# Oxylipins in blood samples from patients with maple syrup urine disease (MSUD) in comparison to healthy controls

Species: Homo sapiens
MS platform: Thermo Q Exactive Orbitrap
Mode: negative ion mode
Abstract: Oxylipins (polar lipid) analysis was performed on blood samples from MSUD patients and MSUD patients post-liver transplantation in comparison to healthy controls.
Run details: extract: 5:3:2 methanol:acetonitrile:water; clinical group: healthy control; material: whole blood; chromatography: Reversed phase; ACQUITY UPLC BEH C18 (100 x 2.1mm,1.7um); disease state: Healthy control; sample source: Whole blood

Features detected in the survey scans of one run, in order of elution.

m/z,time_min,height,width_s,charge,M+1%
126.935,0.73,1.4e5,5,-,-
117.927,0.74,4.0e5,6,-,-
180.859,0.74,4.0e5,5,-,-
243.062,0.74,3.7e5,7,-,-
105.018,0.74,3.5e5,6,-,-
475.886,0.74,2.9e5,6,-,-
174.860,0.74,2.8e5,5,-,-
633.127,0.74,2.8e5,4,-,-
246.832,0.74,2.1e5,5,-,-
138.889,0.74,2.1e5,3,-,-
687.057,0.74,1.9e5,3,-,-
376.841,0.74,1.8e5,5,-,-
179.859,0.74,1.7e5,5,-,-
454.054,0.74,1.5e5,3,-,-
162.892,0.74,1.5e5,7,-,-
114.933,0.74,1.4e5,6,-,-
458.929,0.74,1.4e5,3,-,-
472.055,0.74,1.1e5,3,-,-
213.017,0.74,1.1e5,4,-,-
417.928,0.74,5.3e5,8,1,25
401.954,0.74,4.5e5,10,-,-
261.038,0.74,4.2e5,5,-,-
453.905,0.74,3.1e5,4,-,-
177.859,0.74,2.7e5,4,-,-
119.899,0.74,2.7e5,3,-,-
153.867,0.74,2.6e5,4,-,-
151.889,0.74,2.5e5,3,-,-
230.858,0.74,2.3e5,4,-,-
193.815,0.74,2.0e5,5,-,-
491.860,0.74,2.0e5,4,-,-
360.867,0.74,1.8e5,5,-,-
176.858,0.74,1.8e5,4,-,-
148.863,0.74,1.8e5,5,-,-
308.082,0.74,1.8e5,5,-,-
496.903,0.74,1.8e5,3,-,-
172.829,0.74,1.8e5,4,-,-
155.865,0.74,1.7e5,4,-,-
259.940,0.74,1.7e5,4,-,-
403.951,0.74,1.7e5,4,-,-
493.858,0.74,1.6e5,4,-,-
319.044,0.74,1.5e5,5,-,-
182.861,0.74,1.5e5,4,-,-
209.849,0.74,1.5e5,4,-,-
193.034,0.74,1.5e5,5,-,-
650.104,0.74,1.4e5,5,-,-
494.905,0.74,1.3e5,5,-,-
419.989,0.74,1.3e5,3,-,-
171.076,0.74,1.3e5,5,-,-
321.966,0.74,1.2e5,5,-,-
123.055,0.74,1.1e5,4,-,-
464.973,0.75,3.1e5,4,-,-
216.070,0.75,2.1e5,5,-,-
115.919,0.75,2.0e5,6,-,-
212.849,0.75,1.9e5,5,-,-
437.930,0.75,1.7e5,4,-,-
112.039,0.75,1.7e5,6,-,-
166.883,0.75,1.7e5,4,-,-
161.011,0.75,1.5e5,4,-,-
206.850,0.75,1.5e5,4,-,-
466.999,0.75,1.5e5,5,-,-
527.103,0.75,1.3e5,3,-,-
272.089,0.75,3.6e5,10,-,-
385.957,0.75,2.4e5,6,-,-
357.997,0.75,1.7e5,5,-,-
255.072,0.75,1.4e5,3,-,-
209.030,0.75,1.3e5,4,-,-
384.959,0.75,1.0e5,4,-,-
404.054,0.75,1.0e5,4,-,-
275.018,0.76,4.2e5,5,-,-
232.902,0.76,3.0e5,4,-,-
211.001,0.76,2.6e5,5,-,-
159.113,0.76,2.4e5,5,-,-
400.886,0.76,2.2e5,5,-,-
326.065,0.76,1.9e5,5,-,-
659.088,0.76,1.7e5,4,-,-
390.953,0.76,1.6e5,5,-,-
499.955,0.76,1.6e5,4,-,-
245.043,0.76,1.5e5,4,-,-
434.903,0.76,1.5e5,4,-,-
363.080,0.76,1.3e5,3,-,-
174.040,0.76,1.3e5,4,-,-
515.068,0.76,1.2e5,2,-,-
210.848,0.76,1.2e5,5,-,-
315.070,0.76,1.1e5,3,-,-
290.862,0.76,9.6e4,5,-,-
340.993,0.76,5.4e5,5,-,-
194.946,0.76,4.0e5,5,-,-
163.027,0.76,3.6e5,4,-,-
367.010,0.76,3.4e5,7,-,-
343.003,0.76,3.1e5,6,-,-
482.974,0.76,3.0e5,4,1,41
145.037,0.76,3.0e5,4,-,-
674.041,0.76,2.9e5,4,1,33
305.069,0.76,2.8e5,5,-,-
203.103,0.76,2.7e5,5,-,-
371.001,0.76,2.5e5,6,-,-
742.068,0.76,2.3e5,5,-,-
455.902,0.76,2.2e5,4,-,-
154.918,0.76,2.1e5,6,-,-
463.955,0.76,2.0e5,5,-,-
162.841,0.76,2.0e5,5,-,-
677.087,0.76,2.0e5,4,-,-
121.039,0.76,1.8e5,5,-,-
300.049,0.76,1.7e5,5,-,-
164.839,0.76,1.5e5,5,-,-
390.065,0.76,1.5e5,4,-,-
139.050,0.76,1.3e5,5,-,-
182.856,0.76,1.3e5,4,-,-
197.022,0.76,1.3e5,5,-,-
661.114,0.76,1.3e5,3,-,-
709.119,0.76,1.3e5,5,-,-
376.082,0.76,1.3e5,5,-,-
258.038,0.76,1.3e5,4,-,-
266.967,0.76,1.2e5,4,-,-
165.024,0.76,1.2e5,4,-,-
123.042,0.76,1.2e5,4,-,-
136.916,0.76,1.1e5,4,-,-
271.034,0.76,1.1e5,4,-,-
241.012,0.77,3.1e5,5,-,-
216.928,0.77,2.7e5,5,-,-
246.941,0.77,2.6e5,6,-,-
170.892,0.77,2.1e5,5,-,-
158.924,0.77,2.0e5,6,-,-
226.996,0.77,1.9e5,5,-,-
318.512,0.77,1.5e5,4,-,-
429.011,0.77,1.5e5,4,-,-
157.061,0.77,1.4e5,2,-,-
154.915,0.77,1.3e5,3,-,-
206.869,0.77,1.3e5,3,-,-
175.027,0.77,1.2e5,5,-,-
321.064,0.77,1.2e5,2,-,-
300.005,0.77,5.3e5,6,-,-
308.072,0.77,3.8e5,8,-,-
354.061,0.77,3.6e5,7,-,-
605.157,0.77,2.7e5,5,-,-
329.031,0.77,2.2e5,6,-,-
402.994,0.77,1.8e5,5,-,-
187.072,0.77,1.5e5,5,-,-
669.036,0.77,1.4e5,4,-,-
594.877,0.77,1.4e5,5,-,-
304.079,0.77,1.3e5,4,-,-
433.025,0.77,1.2e5,5,-,-
438.841,0.77,1.2e5,3,-,-
616.981,0.77,1.1e5,3,-,-
304.906,0.77,1.1e5,4,-,-
315.042,0.78,4.7e5,6,-,-
130.086,0.78,4.4e5,7,-,-
604.070,0.78,4.2e5,5,-,-
201.801,0.78,4.2e5,5,-,-
621.130,0.78,4.1e5,4,1,22
636.086,0.78,3.3e5,4,-,-
606.075,0.78,3.2e5,5,1,24
354.001,0.78,3.2e5,5,-,-
368.009,0.78,3.2e5,7,-,-
379.972,0.78,3.2e5,5,-,-
479.929,0.78,2.6e5,5,-,-
692.042,0.78,2.4e5,4,1,33
459.112,0.78,2.2e5,4,-,-
313.054,0.78,2.2e5,5,-,-
579.026,0.78,1.9e5,5,-,-
351.997,0.78,1.9e5,7,-,-
643.113,0.78,1.9e5,4,-,-
658.068,0.78,1.8e5,4,-,-
157.097,0.78,1.6e5,5,-,-
380.016,0.78,1.6e5,4,-,-
583.174,0.78,1.5e5,4,-,-
384.911,0.78,1.3e5,5,-,-
256.015,0.78,1.3e5,4,-,-
381.969,0.78,1.3e5,3,-,-
463.978,0.78,1.0e5,5,-,-
640.092,0.78,9.6e4,3,-,-
351.010,0.78,8.0e4,3,-,-
116.070,0.78,4.1e5,7,-,-
594.999,0.78,2.5e5,4,-,-
631.080,0.78,2.2e5,4,-,-
477.076,0.78,1.7e5,4,-,-
612.999,0.78,1.4e5,5,-,-
683.991,0.78,1.3e5,4,-,-
588.075,0.78,1.3e5,5,-,-
232.893,0.78,1.2e5,4,-,-
653.062,0.78,1.1e5,3,-,-
695.087,0.78,1.1e5,3,-,-
208.848,0.78,9.5e4,3,-,-
254.981,0.78,7.8e4,2,-,-
442.938,0.78,6.3e4,3,-,-
216.918,0.79,1.4e5,4,-,-
647.910,0.79,1.2e5,4,-,-
148.963,0.79,1.2e5,4,-,-
448.987,0.79,1.0e5,2,-,-
772.019,0.79,9.8e4,3,-,-
650.955,0.79,6.0e4,3,-,-
152.011,0.79,2.7e5,5,-,-
557.042,0.79,2.3e5,4,-,-
136.963,0.79,1.9e5,5,-,-
404.043,0.79,1.5e5,4,-,-
362.929,0.79,1.3e5,4,-,-
474.922,0.79,1.2e5,4,-,-
718.114,0.79,1.2e5,3,-,-
422.868,0.79,1.2e5,5,-,-
350.005,0.79,1.0e5,2,-,-
637.089,0.79,9.7e4,2,-,-
729.998,0.79,9.0e4,3,-,-
148.043,0.79,7.9e4,4,-,-
198.917,0.79,7.1e4,2,-,-
156.915,0.79,6.5e4,2,-,-
771.025,0.79,6.2e4,3,-,-
411.031,0.80,1.7e5,4,-,-
194.936,0.80,1.6e5,4,-,-
216.909,0.80,8.0e4,3,-,-
122.984,0.80,7.9e4,2,-,-
427.006,0.80,1.4e5,4,-,-
604.948,0.80,7.4e4,2,-,-
448.004,0.80,5.8e4,3,-,-
154.974,0.80,5.3e4,2,-,-
609.954,0.81,2.7e5,4,1,18
362.919,0.81,1.5e5,3,-,-
445.006,0.81,1.2e5,3,-,-
530.911,0.81,7.8e4,3,-,-
384.900,0.81,7.0e4,3,-,-
227.984,0.81,6.1e4,2,-,-
194.927,0.82,9.1e4,3,-,-
124.014,0.85,2.0e5,2,-,-
133.049,0.86,3.1e5,1,-,-
120.019,0.86,2.8e5,7,-,-
105.018,0.86,1.8e5,2,-,-
392.150,0.86,5.0e5,2,-,-
320.063,0.86,4.6e5,2,-,-
129.018,0.86,4.5e5,2,-,-
338.067,0.86,4.4e5,6,-,-
245.114,0.86,4.3e5,2,-,-
185.056,0.86,4.2e5,2,-,-
169.061,0.86,3.7e5,3,-,-
373.210,0.86,3.6e5,2,-,-
364.119,0.86,3.4e5,2,-,-
218.103,0.86,3.4e5,2,-,-
197.031,0.86,3.3e5,2,-,-
476.135,0.86,3.2e5,2,-,-
231.135,0.86,3.1e5,2,-,-
138.030,0.86,3.1e5,8,-,-
307.035,0.86,3.0e5,1,-,-
173.986,0.86,2.9e5,2,-,-
288.121,0.86,2.8e5,2,-,-
186.045,0.86,2.8e5,1,-,-
298.070,0.86,2.8e5,2,-,-
187.108,0.86,2.8e5,2,-,-
180.999,0.86,2.8e5,1,-,-
219.077,0.86,2.7e5,2,-,-
217.119,0.86,2.7e5,1,-,-
142.050,0.86,2.7e5,2,-,-
212.056,0.86,2.6e5,1,-,-
160.061,0.86,2.5e5,2,-,-
356.112,0.86,2.5e5,2,-,-
214.072,0.86,2.5e5,2,-,-
116.034,0.86,2.5e5,8,-,-
328.059,0.86,2.2e5,2,-,-
279.099,0.86,2.2e5,1,-,-
244.130,0.86,2.1e5,1,-,-
170.056,0.86,2.1e5,7,-,-
217.083,0.86,2.1e5,2,-,-
251.104,0.86,1.9e5,2,-,-
142.061,0.86,1.9e5,6,-,-
478.150,0.86,1.9e5,1,-,-
272.089,0.86,1.9e5,2,-,-
488.171,0.86,1.8e5,2,-,-
197.068,0.86,1.8e5,1,-,-
144.029,0.86,1.8e5,1,-,-
175.027,0.86,1.8e5,2,-,-
434.160,0.86,1.7e5,1,-,-
161.011,0.86,1.7e5,6,-,-
167.045,0.86,1.7e5,9,-,-
181.036,0.86,1.7e5,1,-,-
160.043,0.86,1.7e5,1,-,-
199.072,0.86,1.6e5,4,-,-
196.061,0.86,1.6e5,1,-,-
111.007,0.86,1.5e5,5,-,-
229.083,0.86,1.5e5,2,-,-
222.991,0.86,1.5e5,2,-,-
173.008,0.86,1.5e5,2,-,-
267.073,0.86,1.4e5,2,-,-
304.061,0.86,1.3e5,1,-,-
173.056,0.86,1.3e5,2,-,-
185.993,0.86,1.0e5,1,-,-
102.018,0.86,9.8e4,1,-,-
300.005,0.87,5.1e5,11,-,-
229.156,0.87,4.6e5,2,-,-
147.044,0.87,4.5e5,1,-,-
259.130,0.87,4.1e5,2,-,-
217.012,0.87,4.0e5,2,-,-
649.102,0.87,3.8e5,2,-,-
162.956,0.87,3.8e5,3,-,-
305.045,0.87,3.7e5,2,-,-
145.013,0.87,3.7e5,4,-,-
633.128,0.87,3.7e5,7,-,-
187.062,0.87,3.5e5,6,-,-
448.140,0.87,3.4e5,2,-,-
243.044,0.87,3.3e5,1,-,-
231.044,0.87,3.2e5,2,-,-
476.171,0.87,3.1e5,2,-,-
263.009,0.87,3.1e5,2,-,-
445.018,0.87,3.0e5,7,-,-
208.983,0.87,3.0e5,4,-,-
384.107,0.87,3.0e5,2,-,-
217.029,0.87,3.0e5,4,-,-
187.001,0.87,3.0e5,2,-,-
273.073,0.87,3.0e5,8,-,-
163.027,0.87,2.8e5,3,-,-
332.093,0.87,2.8e5,1,-,-
672.285,0.87,2.7e5,2,2,66
184.061,0.87,2.6e5,4,-,-
247.093,0.87,2.4e5,6,-,-
389.061,0.87,2.4e5,6,-,-
423.153,0.87,2.4e5,2,-,-
207.014,0.87,2.4e5,8,-,-
150.055,0.87,2.3e5,2,-,-
211.083,0.87,2.2e5,1,-,-
506.182,0.87,2.1e5,2,-,-
261.055,0.87,2.1e5,2,-,-
239.059,0.87,2.1e5,2,-,-
450.156,0.87,2.1e5,1,-,-
413.241,0.87,2.1e5,1,-,-
652.194,0.87,2.0e5,1,-,-
243.064,0.87,2.0e5,2,-,-
227.104,0.87,1.9e5,4,-,-
492.166,0.87,1.9e5,2,-,-
101.023,0.87,1.9e5,8,-,-
168.066,0.87,1.9e5,2,-,-
277.015,0.87,1.8e5,2,-,-
305.070,0.87,1.8e5,7,-,-
316.151,0.87,1.8e5,1,-,-
241.012,0.87,1.7e5,10,-,-
226.083,0.87,1.7e5,6,-,-
709.118,0.87,1.7e5,4,-,-
252.980,0.87,1.7e5,2,-,-
190.038,0.87,1.6e5,5,-,-
302.052,0.87,1.6e5,3,-,-
474.155,0.87,1.6e5,1,-,-
204.054,0.87,1.6e5,2,-,-
755.784,0.87,1.6e5,2,-,-
269.088,0.87,1.6e5,2,-,-
211.001,0.87,1.5e5,12,-,-
485.135,0.87,1.5e5,2,-,-
247.031,0.87,1.5e5,2,-,-
446.160,0.87,1.4e5,3,-,-
122.060,0.87,1.4e5,1,-,-
224.957,0.87,1.4e5,2,-,-
362.102,0.87,1.3e5,1,-,-
177.040,0.87,1.3e5,7,-,-
208.973,0.87,1.3e5,2,-,-
456.009,0.87,1.2e5,2,-,-
261.039,0.87,1.2e5,7,-,-
131.045,0.87,1.1e5,7,-,-
350.006,0.87,1.1e5,6,-,-
164.953,0.87,9.3e4,2,-,-
148.979,0.88,2.8e5,3,-,-
140.034,0.88,1.3e5,5,-,-
208.072,0.88,1.1e5,13,-,-
256.015,0.88,1.1e5,6,-,-
132.029,0.88,4.2e5,10,-,-
157.011,0.88,4.0e5,70,-,-
135.055,0.88,3.5e5,61,-,-
108.901,0.88,3.0e5,5,-,-
151.061,0.88,2.7e5,9,-,-
157.061,0.88,2.6e5,61,-,-
112.039,0.88,2.6e5,62,-,-
172.027,0.88,2.6e5,6,-,-
110.898,0.88,2.3e5,5,-,-
176.022,0.88,1.8e5,6,-,-
184.072,0.88,1.5e5,23,-,-
420.974,0.88,1.5e5,6,-,-
206.996,0.88,1.5e5,2,-,-
170.892,0.88,1.4e5,7,-,-
151.070,0.88,1.3e5,31,-,-
198.040,0.88,1.2e5,2,-,-
156.040,0.88,1.2e5,5,-,-
113.023,0.88,1.1e5,169,-,-
131.000,0.88,1.1e5,4,-,-
232.059,0.88,1.0e5,2,-,-
145.061,0.89,4.9e5,8,-,-
136.890,0.89,4.4e5,6,-,-
335.048,0.89,3.7e5,10,-,-
349.045,0.89,3.0e5,8,-,-
351.022,0.89,2.8e5,6,-,-
146.035,0.89,2.6e5,8,-,-
243.087,0.89,2.2e5,4,-,-
156.924,0.89,1.6e5,10,-,-
403.950,0.89,1.4e5,9,-,-
183.015,0.89,1.2e5,5,-,-
172.985,0.89,1.2e5,3,-,-
172.898,0.89,8.7e4,2,-,-
346.056,0.89,3.9e5,11,-,-
604.071,0.89,3.0e5,10,-,-
404.999,0.89,2.9e5,8,-,-
417.928,0.89,2.7e5,6,-,-
170.901,0.89,2.6e5,6,-,-
314.069,0.89,2.3e5,10,-,-
166.050,0.89,2.2e5,11,-,-
385.957,0.89,2.1e5,4,-,-
208.953,0.89,1.7e5,9,-,-
639.131,0.89,1.5e5,8,-,-
479.930,0.89,1.5e5,3,-,-
